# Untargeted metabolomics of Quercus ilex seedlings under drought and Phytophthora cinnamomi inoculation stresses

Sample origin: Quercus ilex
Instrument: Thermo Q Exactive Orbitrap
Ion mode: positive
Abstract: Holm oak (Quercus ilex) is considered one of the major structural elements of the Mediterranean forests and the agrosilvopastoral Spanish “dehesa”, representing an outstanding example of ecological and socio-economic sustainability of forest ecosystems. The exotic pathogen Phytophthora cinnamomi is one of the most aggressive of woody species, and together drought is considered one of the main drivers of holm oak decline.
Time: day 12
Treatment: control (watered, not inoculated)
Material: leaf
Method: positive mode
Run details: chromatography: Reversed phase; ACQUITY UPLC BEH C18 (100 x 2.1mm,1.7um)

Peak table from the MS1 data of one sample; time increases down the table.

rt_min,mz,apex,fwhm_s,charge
1.45,286.0919,6.6e6,10,-
1.45,159.1126,1.1e6,12,-
1.46,141.0544,1.1e6,5,-
1.50,158.0810,2.5e6,11,1
1.50,140.0704,1.2e6,11,-
1.52,100.1119,1.2e6,7,-
1.55,229.0316,1.6e6,12,-
1.56,298.0919,2.8e6,10,1
1.59,172.0966,1.7e6,12,1
1.60,345.0813,6.9e6,9,1
1.60,153.0180,1.8e6,17,-
1.60,297.1443,1.2e6,7,1
1.62,383.1446,9.8e6,13,1
1.67,420.1495,1.9e6,16,1
1.67,432.1496,1.2e6,15,1
1.70,156.0653,6.1e6,8,1
1.74,244.2017,1.6e6,8,1
1.78,102.9701,2.0e6,20,-
1.81,399.1257,4.4e6,17,1
1.81,179.0700,3.3e6,17,1
1.81,394.1704,2.6e6,17,1
1.81,167.0700,2.0e6,18,1
1.81,422.2015,1.1e6,10,1
1.82,137.0596,3.0e6,11,1
1.82,171.0651,1.4e6,17,-
1.85,298.0919,1.8e6,11,1
1.85,169.0493,1.5e6,16,-
1.86,305.0653,6.8e6,16,1
1.86,139.0387,5.3e6,16,1
1.86,136.1119,1.2e6,10,-
1.89,390.1390,3.7e6,15,1
1.92,289.0704,1.3e6,16,-
1.93,314.1441,2.2e6,15,-
1.93,111.0231,1.4e6,142,-
1.96,319.0997,3.4e6,15,1
2.03,303.1047,2.1e6,14,1
2.03,113.9635,1.3e6,133,-
2.04,139.0752,2.5e6,11,1
2.04,221.0918,1.7e6,16,1
2.04,437.1625,1.2e6,25,1
2.09,159.0129,2.4e6,127,-
2.09,120.9806,1.1e6,5,-
2.12,149.9609,6.8e6,125,-
2.12,229.9271,1.8e6,99,-
2.12,161.9694,1.4e6,141,-
2.14,181.9869,3.4e6,140,-
2.14,149.0024,1.5e6,174,-
2.14,143.9588,1.3e6,158,-
2.15,145.0857,5.7e6,10,1
2.15,167.0675,3.8e6,9,1
2.15,102.9701,2.2e6,16,-
2.15,167.9713,2.0e6,122,-
2.15,177.9556,1.5e6,119,-
2.15,184.9853,1.5e6,137,-
2.15,190.1435,1.1e6,11,-
2.16,127.0752,1.9e6,11,1
2.16,103.0388,1.4e6,11,-
2.16,328.1387,1.1e6,15,1
2.19,197.0808,8.7e6,15,1
2.19,209.0806,6.5e6,23,1
2.19,429.1362,4.6e6,16,1
2.19,227.0911,3.9e6,23,1
2.19,165.0545,1.1e6,23,-
2.19,199.0599,1.0e6,16,-
2.20,424.1808,3.1e6,17,1
2.22,309.0601,1.1e6,8,1
2.22,181.0493,1.1e6,16,-
2.22,349.0526,1.1e6,13,1
2.23,172.9768,6.2e6,127,-
2.23,327.0707,4.2e6,7,1
2.23,227.1250,2.2e6,8,1
2.24,169.1221,3.5e6,8,1
2.24,123.1166,1.9e6,10,1
2.24,250.2010,1.3e6,7,1
2.30,102.9701,2.0e6,9,-
2.34,385.1124,1.1e6,7,1
2.35,289.0915,1.4e6,14,1
2.38,116.9857,2.9e6,108,-
2.40,153.0180,2.1e6,16,1
2.41,171.0286,3.8e6,18,1
2.41,325.0527,1.1e6,12,1
2.42,102.9701,2.1e6,30,-
2.44,161.9811,1.2e6,137,-
2.50,333.1152,2.7e6,11,1
2.52,137.0596,1.9e6,8,1
2.53,180.0628,6.2e6,13,1
2.53,175.0363,1.5e6,7,1
2.55,117.0544,2.3e6,8,1
2.55,203.1388,2.2e6,14,1
2.55,163.0599,2.0e6,8,1
2.55,112.0755,1.6e6,16,-
2.55,180.0863,1.1e6,8,-
2.56,113.0595,2.1e6,7,1
2.56,123.0438,1.5e6,8,1
2.56,153.0545,1.3e6,7,-
2.59,341.1202,1.3e6,6,-
2.60,171.0651,3.1e6,10,1
2.60,355.0995,2.6e6,10,1
2.60,104.9632,2.3e6,173,-
2.60,177.9920,1.4e6,125,-
